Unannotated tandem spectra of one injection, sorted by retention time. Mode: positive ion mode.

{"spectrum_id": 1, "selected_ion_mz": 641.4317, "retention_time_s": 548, "peaks": [[641.434, 47], [304.146, 10], [303.141, 100]]}

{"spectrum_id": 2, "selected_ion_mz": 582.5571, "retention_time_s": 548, "peaks": [[582.557, 100], [580.541, 3], [565.545, 3], [558.018, 6], [383.384, 5], [382.368, 4], [185.174, 11], [184.170, 63]]}

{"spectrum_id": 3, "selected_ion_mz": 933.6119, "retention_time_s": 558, "peaks": [[931.521, 20], [627.530, 4], [592.510, 11], [591.497, 31], [574.489, 16], [573.489, 26], [353.264, 8], [336.261, 18], [335.258, 83], [314.277, 28], [313.274, 100], [305.978, 5], [303.985, 4], [286.990, 14], [262.227, 11], [261.222, 43], [243.209, 10], [239.235, 6], [184.073, 8], [146.985, 5], [123.118, 5], [104.109, 4]]}

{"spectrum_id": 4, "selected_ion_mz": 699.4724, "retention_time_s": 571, "peaks": [[699.477, 41], [562.529, 4], [561.526, 8], [438.299, 2], [364.263, 13], [340.294, 16], [339.290, 100], [313.276, 2], [308.296, 5], [280.271, 2], [279.265, 11], [266.283, 5], [265.252, 5], [247.242, 3], [184.074, 6], [149.130, 3], [135.115, 4], [123.116, 3], [121.103, 4], [97.103, 2], [95.086, 4]]}

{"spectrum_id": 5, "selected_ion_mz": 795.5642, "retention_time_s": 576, "peaks": [[793.592, 4], [792.590, 9], [791.587, 3], [655.562, 3], [654.550, 3], [653.551, 8], [616.507, 3], [615.498, 7], [597.484, 5], [338.279, 3], [337.275, 15], [336.265, 4], [335.258, 12], [262.227, 3], [261.219, 6], [187.084, 2], [186.075, 5], [185.080, 10], [184.074, 100], [109.102, 2]]}

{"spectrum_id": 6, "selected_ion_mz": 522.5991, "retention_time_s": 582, "peaks": [[522.597, 100], [520.578, 3], [270.319, 5], [184.073, 6]]}

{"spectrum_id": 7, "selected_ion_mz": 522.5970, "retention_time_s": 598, "peaks": [[522.597, 100], [184.073, 4]]}

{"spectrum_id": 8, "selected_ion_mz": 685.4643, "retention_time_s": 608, "peaks": [[685.463, 100], [683.444, 4], [514.360, 5], [513.363, 17], [492.385, 4], [491.374, 11], [406.221, 3], [405.222, 11], [383.252, 3], [173.113, 3], [109.100, 4]]}

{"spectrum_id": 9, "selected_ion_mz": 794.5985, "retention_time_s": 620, "peaks": [[794.603, 6], [791.624, 2], [656.570, 9], [655.564, 23], [186.079, 5], [185.077, 14], [184.074, 100]]}

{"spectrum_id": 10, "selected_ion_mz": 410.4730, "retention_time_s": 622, "peaks": [[410.473, 100], [408.452, 3], [264.269, 10], [185.076, 3], [184.073, 20], [125.001, 5], [86.098, 2]]}

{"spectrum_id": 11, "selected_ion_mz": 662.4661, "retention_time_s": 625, "peaks": [[662.467, 90], [645.475, 4], [490.358, 13], [489.359, 50], [467.372, 15], [406.241, 8], [405.227, 31], [384.252, 5], [383.243, 5], [195.098, 17], [178.056, 12], [177.055, 100], [173.118, 5], [155.106, 4], [145.028, 17]]}

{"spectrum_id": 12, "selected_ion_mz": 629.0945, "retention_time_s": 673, "peaks": [[629.560, 9], [629.428, 62], [629.096, 100], [628.761, 100], [628.407, 15], [628.082, 19]]}

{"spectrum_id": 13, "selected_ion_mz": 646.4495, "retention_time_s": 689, "peaks": [[616.756, 12], [282.286, 27], [265.276, 14], [264.270, 100], [252.273, 12]]}

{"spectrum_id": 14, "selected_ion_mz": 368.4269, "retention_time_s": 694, "peaks": [[368.426, 100], [324.326, 13]]}

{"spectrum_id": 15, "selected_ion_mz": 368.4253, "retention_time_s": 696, "peaks": [[368.426, 100], [324.330, 13]]}

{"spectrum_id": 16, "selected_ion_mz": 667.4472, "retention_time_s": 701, "peaks": [[667.449, 100], [652.106, 3], [651.752, 3], [651.418, 3], [481.310, 3], [467.309, 3], [423.268, 5], [394.252, 3], [389.253, 3]]}

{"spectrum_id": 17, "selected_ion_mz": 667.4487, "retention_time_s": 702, "peaks": [[667.450, 100], [651.762, 4], [447.301, 4], [423.267, 4], [389.251, 5], [365.103, 4]]}

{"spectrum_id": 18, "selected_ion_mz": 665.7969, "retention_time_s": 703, "peaks": [[651.432, 100], [452.289, 69], [380.244, 94]]}

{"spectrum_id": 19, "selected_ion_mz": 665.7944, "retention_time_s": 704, "peaks": [[651.767, 100], [394.258, 98]]}

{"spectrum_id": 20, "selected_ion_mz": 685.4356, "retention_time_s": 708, "peaks": [[685.436, 100]]}

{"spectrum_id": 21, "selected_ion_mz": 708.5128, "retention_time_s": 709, "peaks": [[708.518, 4], [665.462, 11], [664.456, 40], [663.452, 91], [609.399, 6], [608.396, 45], [608.317, 3], [607.391, 95], [553.336, 7], [552.332, 40], [551.327, 100], [497.273, 6], [496.269, 21], [495.268, 66], [440.202, 2], [439.203, 11]]}

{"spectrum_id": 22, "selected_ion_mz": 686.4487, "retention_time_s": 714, "peaks": [[686.450, 100], [683.427, 5], [671.117, 4], [670.775, 4], [649.417, 3], [591.372, 4], [481.303, 4], [452.794, 4], [417.246, 3]]}

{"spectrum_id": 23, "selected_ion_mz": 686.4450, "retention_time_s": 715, "peaks": [[686.451, 100], [683.440, 5], [671.113, 4], [670.790, 4], [533.328, 3], [481.309, 4], [417.249, 3]]}

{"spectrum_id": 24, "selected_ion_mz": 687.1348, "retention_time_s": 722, "peaks": [[687.137, 100], [685.438, 30], [616.511, 4], [615.506, 4], [496.828, 4]]}

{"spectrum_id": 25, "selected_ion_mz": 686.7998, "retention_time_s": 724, "peaks": [[686.804, 100], [467.309, 4]]}

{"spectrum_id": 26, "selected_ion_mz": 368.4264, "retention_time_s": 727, "peaks": [[368.426, 100], [324.328, 14]]}

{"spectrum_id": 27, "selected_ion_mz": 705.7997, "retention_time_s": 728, "peaks": [[705.800, 100], [690.805, 7], [690.464, 6], [690.128, 5], [687.463, 4], [642.514, 11], [641.514, 16], [481.314, 4], [475.285, 6], [452.285, 3], [423.770, 3], [423.266, 4]]}

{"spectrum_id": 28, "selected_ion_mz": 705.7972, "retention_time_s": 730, "peaks": [[705.802, 100], [703.583, 5], [690.467, 4], [690.131, 10], [641.509, 19], [591.377, 5], [539.853, 4], [533.332, 4], [510.324, 5]]}

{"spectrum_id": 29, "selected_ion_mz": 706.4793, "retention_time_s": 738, "peaks": [[706.483, 100], [703.533, 6], [690.127, 7]]}

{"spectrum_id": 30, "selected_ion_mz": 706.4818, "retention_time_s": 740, "peaks": [[706.485, 100], [583.382, 5], [409.270, 6]]}

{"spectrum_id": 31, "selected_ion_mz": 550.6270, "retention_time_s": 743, "peaks": [[550.629, 100], [298.346, 3]]}

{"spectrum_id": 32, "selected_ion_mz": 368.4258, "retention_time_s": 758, "peaks": [[368.426, 100], [325.331, 3], [324.331, 11], [60.081, 3]]}

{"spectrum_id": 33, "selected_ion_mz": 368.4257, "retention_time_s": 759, "peaks": [[368.426, 100], [325.328, 3], [324.328, 11]]}

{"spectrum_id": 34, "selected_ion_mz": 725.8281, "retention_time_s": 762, "peaks": [[725.831, 100], [685.442, 13], [380.232, 5]]}

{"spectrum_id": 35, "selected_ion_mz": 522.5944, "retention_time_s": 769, "peaks": [[522.597, 100], [520.578, 2], [270.324, 2], [135.002, 2]]}

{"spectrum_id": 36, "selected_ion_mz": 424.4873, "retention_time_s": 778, "peaks": [[424.486, 100], [365.110, 7], [135.002, 6]]}

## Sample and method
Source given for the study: food metagenome
Acquired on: maXis
Method: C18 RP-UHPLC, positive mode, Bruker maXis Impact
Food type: Flavored_pasta
Extract: ethanol
Setting: food
Material: rotini, boiled
Project: GFOP - Food subset - Ion Identity Networking
Tags: GFOP, Food, FoodOmics, untargeted metabolomics
